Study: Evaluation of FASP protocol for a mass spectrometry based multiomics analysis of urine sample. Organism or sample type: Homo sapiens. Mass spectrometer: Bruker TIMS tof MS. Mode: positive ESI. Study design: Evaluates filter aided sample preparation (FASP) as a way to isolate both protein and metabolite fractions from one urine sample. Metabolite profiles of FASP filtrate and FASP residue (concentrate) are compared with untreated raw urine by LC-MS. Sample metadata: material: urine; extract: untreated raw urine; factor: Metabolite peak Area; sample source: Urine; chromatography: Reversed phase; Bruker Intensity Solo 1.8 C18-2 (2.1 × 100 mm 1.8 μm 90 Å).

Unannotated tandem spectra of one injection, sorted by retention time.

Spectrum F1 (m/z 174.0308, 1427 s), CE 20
**vs (>70%)** 119.0332
**m (10-30%)** 60.3623, 77.6596, 78.2035, 83.2959, 93.3721, 95.7948, 104.5212, 106.1634, 118.4855, 120.0543, 142.0454

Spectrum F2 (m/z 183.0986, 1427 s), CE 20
**vs (>70%)** 40.7053, 41.8748, 54.2929, 87.2272, 91.1348, 93.3235, 95.3139, 138.9399, 141.7514, 166.0265, 166.5291

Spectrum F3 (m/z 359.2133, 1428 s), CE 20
**vs (>70%)** 148.9212, 205.9018
**m (10-30%)** 46.9766, 103.1183, 156.0981, 159.8912, 275.0427, 328.2285, 337.8080, 345.4131

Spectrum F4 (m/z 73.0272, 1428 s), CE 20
**vs (>70%)** 55.9367
**m (10-30%)** 40.1995, 58.8070, 66.7108

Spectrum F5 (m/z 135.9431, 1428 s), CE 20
**vs (>70%)** 51.0222
**m (10-30%)** 40.1497, 40.6532, 43.5926, 64.4264, 66.7763, 70.1035, 72.5712, 77.4112, 78.3231, 81.3791, 100.8817, 103.3834, 126.5532

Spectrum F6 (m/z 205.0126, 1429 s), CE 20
**vs (>70%)** 67.0538
**s (30-70%)** 56.9394, 160.0832
**m (10-30%)** 107.0592, 134.0628, 142.1784, 177.1886

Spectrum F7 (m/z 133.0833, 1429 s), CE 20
**vs (>70%)** 41.6229, 65.0207, 85.3075, 85.9824, 96.6984, 98.1988, 102.9237, 106.3708, 125.3713, 126.5426

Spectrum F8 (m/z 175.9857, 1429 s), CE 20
**vs (>70%)** 106.9892
**m (10-30%)** 47.0046, 125.0337, 165.0841

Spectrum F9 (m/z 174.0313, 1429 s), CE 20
**vs (>70%)** 67.9789, 71.9526, 87.9732
**m (10-30%)** 167.8256

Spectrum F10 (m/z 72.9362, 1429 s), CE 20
**vs (>70%)** 55.9345
**s (30-70%)** 55.9425
**m (10-30%)** 44.7542, 45.7098, 67.9632

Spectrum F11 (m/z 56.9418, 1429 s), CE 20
**vs (>70%)** 48.3688, 50.5607, 52.7544

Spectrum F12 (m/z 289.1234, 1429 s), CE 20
**vs (>70%)** 191.9659
**m (10-30%)** 74.9441, 99.0823, 125.8822, 199.8460, 204.8765, 242.0954
